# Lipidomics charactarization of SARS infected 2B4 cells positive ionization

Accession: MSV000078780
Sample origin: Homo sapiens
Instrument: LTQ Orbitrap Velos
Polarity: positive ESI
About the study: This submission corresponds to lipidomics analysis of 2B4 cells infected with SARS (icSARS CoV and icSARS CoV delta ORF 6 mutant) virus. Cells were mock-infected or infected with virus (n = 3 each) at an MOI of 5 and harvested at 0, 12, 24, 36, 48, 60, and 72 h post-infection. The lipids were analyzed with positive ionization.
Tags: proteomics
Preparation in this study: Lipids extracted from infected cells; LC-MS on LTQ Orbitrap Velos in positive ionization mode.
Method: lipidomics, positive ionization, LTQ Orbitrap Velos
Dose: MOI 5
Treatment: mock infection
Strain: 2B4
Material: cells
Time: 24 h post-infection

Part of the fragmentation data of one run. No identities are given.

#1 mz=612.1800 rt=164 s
abundant (>50%): m/z 355.0667 357.0646
less abundant (10-50%): m/z 149.0438 182.0822 221.0822 223.0783 239.0919 281.0482 283.0463 285.0073 286.0065 287.0050 299.0593 301.0562 356.0681 402.9764
low abundance (<10%): m/z 417.0337 420.9911

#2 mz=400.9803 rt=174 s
abundant (>50%): m/z 383.1958
less abundant (10-50%): m/z 199.1367 201.1461 283.2179 299.2101 300.1762 301.1528 311.2226 327.1253 329.1897 342.2466 357.0357 365.3132 382.4558 384.2266 386.0285
low abundance (<10%): m/z 385.4151 392.7715

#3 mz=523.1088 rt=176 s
abundant (>50%): m/z 505.1464
less abundant (10-50%): m/z 504.3876 506.1830
low abundance (<10%): m/z 183.9557 325.0381 337.3971 338.3639 460.1473 463.1112 464.0688 479.1411 480.1459 488.1989 501.2204 502.2642 509.4466 513.8778 514.8093

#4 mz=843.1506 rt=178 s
abundant (>50%): m/z 411.0579 412.0419
less abundant (10-50%): m/z 808.1121
low abundance (<10%): m/z 384.0501 790.0967

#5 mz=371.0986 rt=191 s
abundant (>50%): m/z 285.0071
less abundant (10-50%): m/z 91.0566 355.0665
low abundance (<10%): m/z 111.0428 133.0850 149.0435 167.0519 266.9953 268.2594 268.9756 281.0500 297.1023 299.0589 302.0029 339.0363 371.1001

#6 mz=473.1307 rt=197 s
abundant (>50%): m/z 413.1075 431.1086 455.1568
less abundant (10-50%): m/z 375.1880 429.2858 456.2146 464.0227 464.9113
low abundance (<10%): m/z 284.9735 354.0416 401.3807 415.3679 417.3003 435.2245 440.9540 442.2173 443.0194 450.5435

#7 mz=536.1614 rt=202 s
abundant (>50%): m/z 281.0488 299.0592
less abundant (10-50%): m/z 149.0435 167.0540 221.0824 344.9732 359.0254 415.0328
low abundance (<10%): m/z 91.0569 223.0618 225.0408 239.0929 283.0282 297.0792 326.9624 341.0151 355.0659 520.9135

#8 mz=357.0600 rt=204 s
abundant (>50%): m/z 268.9745 339.0868
less abundant (10-50%): m/z 245.1809 267.1393 267.9881 283.3236 287.0239 321.1855 326.9707 340.1109 341.0524 348.1073
low abundance (<10%): m/z 115.0938 265.2941 284.9717 295.1531 298.8579 348.9464

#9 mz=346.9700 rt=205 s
abundant (>50%): m/z 108.0435
less abundant (10-50%): m/z 329.0485
low abundance (<10%): m/z 109.0464 118.9106 136.9416 215.2318 239.0798 254.0432 263.1621 269.9764 271.9548 311.0393 326.1339 331.8114 346.9666

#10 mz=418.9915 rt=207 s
abundant (>50%): m/z 363.1444 401.0981
less abundant (10-50%): m/z 127.0878 275.0300 282.9053 293.1897 400.3157 402.1451 403.0391 410.9236
low abundance (<10%): m/z 247.1944 265.2210 302.9258 339.3637 358.9030 375.2524 391.2345 410.0795

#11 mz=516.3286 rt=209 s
abundant (>50%): m/z 379.8792 430.8810 498.3820 499.1658
less abundant (10-50%): m/z 243.9907 355.2210 380.8948 459.3665 460.2244 470.6501 472.1204 473.1345 481.0313 488.2622 494.8992 500.0580 506.9074 507.7868

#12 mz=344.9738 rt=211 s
abundant (>50%): m/z 327.0949
less abundant (10-50%): m/z 326.1424 328.9371
low abundance (<10%): m/z 233.1327 245.2253 283.1230 285.1498 288.3023 289.1910 299.2479 300.2433 301.0796 309.1552 310.1818 313.2329 315.0848 328.0898 335.7973

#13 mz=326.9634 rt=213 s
abundant (>50%): m/z 326.9614
less abundant (10-50%): m/z 98.9835
low abundance (<10%): m/z 95.0851 109.1000 153.0690 156.9477 171.0778 174.9910 229.0991 233.0346 251.0454 268.9768 285.0079 286.0074 297.0055 308.0600 309.0623 311.9381

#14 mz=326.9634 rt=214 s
abundant (>50%): m/z 250.9610
less abundant (10-50%): m/z 174.9397 309.1273
low abundance (<10%): m/z 133.1298 177.1275 221.1236 235.2300 251.8695 253.1908 265.2107 267.1655 270.1284 271.0493 281.2114 296.9930 308.1796 310.1208 318.3139

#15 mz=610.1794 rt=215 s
abundant (>50%): m/z 355.0665
less abundant (10-50%): m/z 149.0436 221.0824 239.0926 281.0491 285.0072 299.0591 400.9813
low abundance (<10%): m/z 91.0567 167.0538 225.0409 266.9959 268.9768 344.9739 359.0254 373.0793 415.0323 418.9918

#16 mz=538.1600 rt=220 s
abundant (>50%): m/z 149.0437 281.0491 283.0462 299.0594 301.0565 417.0314
less abundant (10-50%): m/z 151.0404 167.0540 221.0826 223.0627 282.0493 300.0595 344.9733 346.9714 361.0228 460.9477 521.9143 522.9120

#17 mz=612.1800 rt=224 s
abundant (>50%): m/z 149.0435 221.0822 285.0071 287.0043 357.0643
less abundant (10-50%): m/z 91.0565 128.9525 223.0788 239.0928 281.0479 286.0075 299.0593 301.0559 340.8797 355.0673 356.0668 402.9794 420.9893

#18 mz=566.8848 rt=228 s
abundant (>50%): m/z 431.0201 548.6074 549.4146
less abundant (10-50%): m/z 469.3520 481.9210 505.1698 508.7859 536.4269 550.2260 558.1500
low abundance (<10%): m/z 310.1311 395.2289 523.3307 528.0413 531.2697 543.9485 544.6156 560.9410

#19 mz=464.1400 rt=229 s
abundant (>50%): m/z 128.9524
less abundant (10-50%): m/z 144.9269 320.8687 404.9355 445.9989
low abundance (<10%): m/z 214.2311 324.0757 354.3719

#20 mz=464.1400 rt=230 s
abundant (>50%): m/z 447.1129
less abundant (10-50%): m/z 378.9384 446.1145
low abundance (<10%): m/z 269.9756 327.9938 328.8786 379.7727 400.0931 404.1874 420.1570 428.2213 431.3650 441.9174 448.1367 453.0393 454.8789 455.9100 458.3644

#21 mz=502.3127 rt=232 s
abundant (>50%): m/z 484.1854 485.2569
less abundant (10-50%): m/z 281.0743 357.1032 361.2310 366.8318 414.9250 416.7666 431.6503 458.5153 459.4162 465.9155 467.0998 493.0857 494.0601 496.6664
low abundance (<10%): m/z 405.8681 464.1582

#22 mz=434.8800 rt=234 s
abundant (>50%): m/z 322.8847
less abundant (10-50%): m/z 210.8833 320.9543 324.8559 416.2298 417.2522 426.2462
low abundance (<10%): m/z 213.0223 281.2877 298.8518 321.8322 350.0145 375.1866 379.2495 391.1976 406.1620 407.6892 418.3074

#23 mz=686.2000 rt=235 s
abundant (>50%): m/z 431.0665
less abundant (10-50%): m/z 340.9604 355.0837 357.1051 429.0717 430.0934 668.1508
low abundance (<10%): m/z 342.0204 342.9687 356.1680 447.1853 550.0540 550.9280 600.9667 642.0541 669.2653 674.6556 677.7087

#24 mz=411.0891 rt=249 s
abundant (>50%): m/z 274.8526 393.2292
less abundant (10-50%): m/z 351.2325 369.1303 392.2160 394.0871
low abundance (<10%): m/z 239.2612 257.1392 323.1551 327.0519 353.0542 355.1086 365.2642 366.6645 367.8112 370.0657 375.2222 390.7543

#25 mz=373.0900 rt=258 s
abundant (>50%): m/z 287.0043
less abundant (10-50%): m/z 91.0568 111.0429 133.0849 187.0948 285.0067 286.0080 357.0645
low abundance (<10%): m/z 90.0627 137.9456 149.0424 151.0286 151.0716 236.0363 247.1092 270.9727 295.1012 311.3234

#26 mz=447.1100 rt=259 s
abundant (>50%): m/z 361.0229
less abundant (10-50%): m/z 91.0564 149.0436 151.0401 167.0549 174.9366 225.0405 326.9807 343.0134 359.0240 360.0266 387.1323
low abundance (<10%): m/z 156.9484 158.9641 341.0140 387.2066 399.1313 405.9433

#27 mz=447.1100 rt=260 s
abundant (>50%): m/z 431.0639
less abundant (10-50%): m/z 174.8562 429.1658
low abundance (<10%): m/z 289.1711 297.2035 310.9218 340.9367 343.0562 403.2342 417.2199 428.3311 430.1723 431.8337 437.9888 438.8267

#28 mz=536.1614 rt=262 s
abundant (>50%): m/z 281.0489 299.0593
less abundant (10-50%): m/z 149.0436 167.0541 344.9734 359.0257 415.0329
low abundance (<10%): m/z 91.0565 221.0824 223.0617 225.0410 239.0928 283.0279 326.9622 341.0147 355.0671 503.0989 520.9156

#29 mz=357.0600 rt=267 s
abundant (>50%): m/z 287.0044 357.0642
less abundant (10-50%): m/z 91.0567 285.0072 286.0079
low abundance (<10%): m/z 93.0535 108.0437 238.0704 268.9924 269.9765 270.9738 341.0337

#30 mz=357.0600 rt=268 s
abundant (>50%): m/z 268.9500 339.0643
less abundant (10-50%): m/z 245.1074 267.0854 267.9955 269.9509 327.1648 340.2406 340.9914 348.8346
low abundance (<10%): m/z 115.0322 254.2914 281.3183 285.1107 286.9716 299.2127 300.1631 311.2629

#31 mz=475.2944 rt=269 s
abundant (>50%): m/z 419.1947
less abundant (10-50%): m/z 363.1958 457.1290 458.1660
low abundance (<10%): m/z 238.0899 339.0004 340.0014 411.0469 415.2460 416.1684 427.3001 429.2046 431.2885 439.2797 445.1707 458.9552 465.9910 467.0682

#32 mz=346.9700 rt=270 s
abundant (>50%): m/z 108.0436
less abundant (10-50%): m/z 329.0487
low abundance (<10%): m/z 109.0468 139.0717 151.0716 191.8761 233.9792 239.0801 245.7816 249.7410 254.0414 269.9749 284.0206 311.0389 343.7338

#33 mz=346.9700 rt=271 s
abundant (>50%): m/z 328.9966
less abundant (10-50%): m/z 338.2964
low abundance (<10%): m/z 107.9497 239.1000 246.8810 249.1534 275.2245 277.1717 285.0282 301.2281 303.1585 311.2152 317.1029 326.9152 330.0968 331.0482 339.3968 343.0554

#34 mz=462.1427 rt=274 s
abundant (>50%): m/z 445.1016
less abundant (10-50%): m/z 444.2198
low abundance (<10%): m/z 239.2594 327.0988 332.1777 355.7306 370.0562 377.1601 387.8719 400.1518 404.9720 418.1699 419.1635 426.2505 427.2174 432.2951 447.3532 453.3949

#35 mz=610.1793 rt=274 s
abundant (>50%): m/z 355.0666
less abundant (10-50%): m/z 149.0436 221.0824 239.0930 281.0488 285.0074 299.0592
low abundance (<10%): m/z 91.0566 167.0540 225.0409 266.9968 268.9763 326.9619 344.9733 400.9815 415.0333 418.9912 489.0495

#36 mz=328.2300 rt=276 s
abundant (>50%): m/z 268.9763 310.0385
less abundant (10-50%): m/z 90.0626 98.9834 133.0849 134.0883 170.0005 233.0344 293.0115 294.9918
low abundance (<10%): m/z 91.0273 154.0726 186.9098 206.0027 217.1064 234.0374 304.7361 312.0030

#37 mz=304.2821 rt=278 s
abundant (>50%): m/z 286.1723 287.1624 304.2859
less abundant (10-50%): m/z 122.0643 256.2448
low abundance (<10%): m/z 86.1206 118.0787 215.1466 218.7635 221.9847 224.1579 244.1689 257.1567 258.2408 260.1385 269.2267 276.0704 277.2556

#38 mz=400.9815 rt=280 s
abundant (>50%): m/z 383.1673 392.7163
less abundant (10-50%): m/z 201.0469 299.2367 300.1992 301.2171 329.0784 341.1089 371.2086 382.4381 384.1211 385.9611 391.9039
low abundance (<10%): m/z 213.0919 255.1814 355.1836 357.1258 379.1236

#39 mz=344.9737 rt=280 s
abundant (>50%): m/z 108.0435 328.0480
less abundant (10-50%): m/z 268.9760 270.9545 310.0380
low abundance (<10%): m/z 113.1515 160.8530 164.9198 174.9499 179.0690 182.9763 237.7839 239.0784 251.2761 253.0592 285.0797 311.0217 317.0905

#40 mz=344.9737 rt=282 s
abundant (>50%): m/z 328.0755
less abundant (10-50%): m/z 327.2628 329.1592
low abundance (<10%): m/z 108.0864 179.1450 196.2068 199.2071 239.0959 249.1451 259.0738 267.2631 302.0745 304.1873 311.1473 316.0310 329.9302 337.3836 338.3306

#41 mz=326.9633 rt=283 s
abundant (>50%): m/z 326.9613
less abundant (10-50%): m/z 98.9836 133.0850
low abundance (<10%): m/z 133.0492 134.0884 136.0608 153.0695 164.9195 168.0051 174.9908 177.1108 233.0344 251.0429 285.0077 308.0599 310.1521 310.2007 311.9389

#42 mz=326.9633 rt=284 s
abundant (>50%): m/z 133.0185 250.9262 309.1442
less abundant (10-50%): m/z 89.0466 177.1387 221.0809 239.0994 283.1507 310.1043
low abundance (<10%): m/z 174.9802 222.1452 253.2095 265.1337 268.1383 281.1220 291.2365 308.1751 318.3759

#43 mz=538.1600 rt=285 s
abundant (>50%): m/z 149.0435 281.0489 283.0461 299.0592 301.0564 417.0311
less abundant (10-50%): m/z 151.0403 167.0539 221.0829 282.0494 300.0596 306.8499 344.9739 346.9709 361.0219 416.0345 521.9135 522.9119

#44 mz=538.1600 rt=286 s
abundant (>50%): m/z 521.1125
less abundant (10-50%): m/z 282.9975 505.0750 520.1112
low abundance (<10%): m/z 281.0146 281.9944 301.0651 339.3034 353.3196 402.0045 433.2932 448.8013 502.9105 504.1666 522.0181 529.5889 538.1642

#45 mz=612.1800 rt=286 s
abundant (>50%): m/z 149.0437 221.0827 285.0074 287.0046 355.0666 357.0649
less abundant (10-50%): m/z 91.0569 167.0545 222.0845 223.0794 239.0933 281.0493 286.0083 299.0591 301.0571 306.8495 356.0679 402.9795

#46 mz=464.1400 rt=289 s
abundant (>50%): m/z 322.8226
less abundant (10-50%): m/z 164.9194 180.8934 306.8494 404.9366 446.0028
low abundance (<10%): m/z 146.1218 205.2134 209.1539 337.2968 352.1087 386.9225 393.6827 412.3873 446.0796

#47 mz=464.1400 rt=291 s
abundant (>50%): m/z 446.2432 447.1052
less abundant (10-50%): m/z 429.1903 455.7202
low abundance (<10%): m/z 302.3444 357.3780 387.2110 402.3272 404.0187 405.0876 420.1411 422.1008 428.4561 432.0298 434.2956 453.1319 457.9824 460.0309

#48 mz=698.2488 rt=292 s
abundant (>50%): m/z 220.9901 295.0955 369.1082 680.3781 681.2611
less abundant (10-50%): m/z 206.9857 443.0998 600.0988 600.7242 654.4492 690.0223
low abundance (<10%): m/z 281.1078 504.2840 513.5219 517.2539 565.0218 591.2177 662.4493

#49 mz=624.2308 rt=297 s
abundant (>50%): m/z 221.0824 225.0409 239.0928
less abundant (10-50%): m/z 149.0435 164.9191 167.0544 184.0712 281.0498 299.0588 306.8471
low abundance (<10%): m/z 295.1002 303.8227 322.8210 355.0734 409.0939 486.2794 503.0941 586.0698

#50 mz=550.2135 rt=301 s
abundant (>50%): m/z 533.1978
less abundant (10-50%): m/z 184.0470 221.0114 295.1042 369.1639 443.2053 532.1508 541.1306
low abundance (<10%): m/z 445.2487 459.3553 460.4071 463.0092 497.1839 506.2364 515.2919 520.2657 528.1208 542.0523

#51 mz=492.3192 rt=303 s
abundant (>50%): m/z 474.2412 475.2700
less abundant (10-50%): m/z 457.2051 462.3449 483.4406 484.2603
low abundance (<10%): m/z 404.1513 405.1817 407.8503 428.1663 432.2195 439.2357 443.1928 448.1971 449.3206 456.2642 464.2581 467.5160

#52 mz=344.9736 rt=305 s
abundant (>50%): m/z 327.1252 328.2133
less abundant (10-50%): m/z 326.0824 329.0489
low abundance (<10%): m/z 201.1069 207.1307 231.1305 257.0949 267.1254 275.2269 281.1267 283.2955 285.1454 299.2726 300.1866 309.1215 335.9611 338.9329

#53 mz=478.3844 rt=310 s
abundant (>50%): m/z 448.2390 460.1742 461.0785
less abundant (10-50%): m/z 341.9065 343.0238 418.0453 419.2346 420.2153 436.9955 443.2236 462.0620
low abundance (<10%): m/z 363.9867 401.0020 404.4885 408.0261 409.1679 449.4257 450.6624

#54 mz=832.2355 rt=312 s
abundant (>50%): m/z 790.7728
less abundant (10-50%): m/z 355.0486 717.9480 737.8061 738.7688 771.7548 788.1110 791.7875 808.9337 814.0179 814.9369 815.9283
low abundance (<10%): m/z 267.0561 281.0388 719.0001 772.8262 788.8494 806.8402

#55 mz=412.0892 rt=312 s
abundant (>50%): m/z 412.0883
less abundant (10-50%): m/z 293.9373 294.9375 334.9167 394.0772 394.3007
low abundance (<10%): m/z 102.1266 166.8919 181.9407 197.1628 205.9557 219.2303 241.9032 262.8956 312.8882 316.9067 319.8542 321.1117

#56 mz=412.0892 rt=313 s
abundant (>50%): m/z 370.8771 394.1143 395.0160
less abundant (10-50%): m/z 298.0540 317.9580 340.7604 351.8958 369.7588 382.1804 388.9551 389.8357 393.1690 395.8423 402.9622 404.1540
low abundance (<10%): m/z 298.9377 368.1411 371.9444

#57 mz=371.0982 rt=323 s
abundant (>50%): m/z 285.0073
less abundant (10-50%): m/z 91.0567 355.0667
low abundance (<10%): m/z 133.0847 149.0440 151.0717 163.0713 165.0873 167.0538 177.1113 195.0972 266.9966 268.9758 281.0498 299.0592 339.0348 371.0970

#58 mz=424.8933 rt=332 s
abundant (>50%): m/z 158.9197
less abundant (10-50%): m/z 406.1295 407.0797
low abundance (<10%): m/z 310.0883 311.0247 330.9792 349.1168 360.9942 380.1513 383.0064 383.9770 388.1273 389.1064 390.2333 395.2286 408.1036 415.8549

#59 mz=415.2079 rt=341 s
abundant (>50%): m/z 119.0237
less abundant (10-50%): m/z 295.0744 397.1291
low abundance (<10%): m/z 91.0236 127.0741 132.9604 151.0393 227.2529 247.0610 277.0681 279.1030 301.0243 326.9658 355.0670 371.0830 373.8377 398.0984 406.8428

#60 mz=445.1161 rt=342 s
abundant (>50%): m/z 158.9626 359.0252 398.8524
less abundant (10-50%): m/z 133.0636 149.0436 167.0538 225.0402 251.9486 304.8663 324.9841 327.8821 341.0149 345.9364 380.8418
low abundance (<10%): m/z 91.0564 233.9400 292.8884 342.9947

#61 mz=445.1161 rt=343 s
abundant (>50%): m/z 429.1074
less abundant (10-50%): m/z 403.8694 427.1572
low abundance (<10%): m/z 158.9471 331.0288 340.9581 350.9994 403.1427 404.9218 415.2298 421.8842 426.2650 428.1714 435.9842 436.8411

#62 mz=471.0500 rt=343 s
abundant (>50%): m/z 174.9682 222.9890 240.9992 336.9806
less abundant (10-50%): m/z 186.9679 192.9788 211.0038 237.0200 265.0144 267.0299 279.0295 296.0322 297.0402 325.0349 337.0348 339.0515 355.0446 357.0606

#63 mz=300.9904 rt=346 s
abundant (>50%): m/z 283.0902
less abundant (10-50%): m/z 273.1287 283.9994 291.7197
low abundance (<10%): m/z 151.1877 183.1158 187.0401 199.0992 201.0524 203.1585 240.2126 241.2015 255.1097 257.0471 259.2463 265.1608 271.2128 282.1672

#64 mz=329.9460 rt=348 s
abundant (>50%): m/z 312.0643
less abundant (10-50%): m/z 288.8894 311.1911 312.9479 321.3066
low abundance (<10%): m/z 163.0647 215.9721 229.0918 251.0499 252.0061 253.0795 254.0750 284.2179 288.1482 294.1983 299.1711 302.0633 306.9890

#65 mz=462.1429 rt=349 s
abundant (>50%): m/z 291.9367 402.9596 444.0225
less abundant (10-50%): m/z 119.0844 120.0880 133.0642 274.8790 292.8852 309.9467 362.9060 380.9145 386.8724 404.9384 427.0013
low abundance (<10%): m/z 227.9465 268.9230 344.8959 385.9240

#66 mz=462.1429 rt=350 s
abundant (>50%): m/z 445.0294
less abundant (10-50%): m/z 367.8499 420.7951 427.2667 444.0140
low abundance (<10%): m/z 119.0802 120.0315 348.0916 368.9213 385.9332 402.0466 402.9750 418.3945 421.9590 426.2481 432.1322 445.8714 453.1818

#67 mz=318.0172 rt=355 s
abundant (>50%): m/z 151.0715 300.2506
less abundant (10-50%): m/z 98.0394 106.0854 107.0896 195.1728 213.1821 288.1019 299.2388
low abundance (<10%): m/z 152.9164 182.2209 184.1342 189.8792 241.1653 251.0969 252.2351 304.8731

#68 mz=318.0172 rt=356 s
abundant (>50%): m/z 300.1789
less abundant (10-50%): m/z 301.0764
low abundance (<10%): m/z 151.1250 194.0173 195.1703 203.9628 213.1293 259.1922 270.1957 272.0952 274.0537 276.0927 281.1634 282.2503 283.2268 288.2223 290.1040 309.7678

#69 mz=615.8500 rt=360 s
abundant (>50%): m/z 574.8287
less abundant (10-50%): m/z 592.8424 597.3378 598.0395 598.8950
low abundance (<10%): m/z 360.1273 489.2549 502.0522 555.1653 556.0211 558.3084 571.1956 572.4517 574.0829 575.4387 580.0541 594.8381 607.4073

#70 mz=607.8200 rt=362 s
abundant (>50%): m/z 590.7069
less abundant (10-50%): m/z 589.3154 591.3196
low abundance (<10%): m/z 324.0172 493.3569 494.0800 511.1827 512.7421 513.6642 514.8629 547.3009 563.3483 566.8344 572.2512 573.3003 577.9577 598.6801 599.7263

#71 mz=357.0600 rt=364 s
abundant (>50%): m/z 287.0043 357.0642
less abundant (10-50%): m/z 91.0567 285.0073 286.0078
low abundance (<10%): m/z 93.0537 108.0435 165.0868 172.0872 193.8361 195.0981 196.1038 241.1392 242.1416 266.0185 268.9943 270.9726 341.0323

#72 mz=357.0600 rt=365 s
abundant (>50%): m/z 268.9849 339.1421
less abundant (10-50%): m/z 267.1391 286.1203 287.1290 321.0399 340.1008 340.9919 347.8796
low abundance (<10%): m/z 243.0119 245.2025 268.0229 285.1060 297.0602 313.1160 315.9908 325.2036 348.6936

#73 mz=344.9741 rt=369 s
abundant (>50%): m/z 327.0935
less abundant (10-50%): m/z 250.9069 326.1276 328.1016 328.9508
low abundance (<10%): m/z 155.0591 173.0441 231.1027 233.1135 267.0794 268.7927 275.1498 285.0924 289.3084 299.1667 309.0736 315.0107 317.1935

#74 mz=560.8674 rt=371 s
abundant (>50%): m/z 158.9331 543.2727
less abundant (10-50%): m/z 425.0614 447.0385 466.9411 489.3695 517.2626 525.0369 531.3264 542.5745 543.9287 551.5044
low abundance (<10%): m/z 515.3972 516.5672 520.1231 529.9090 544.5635 552.2554
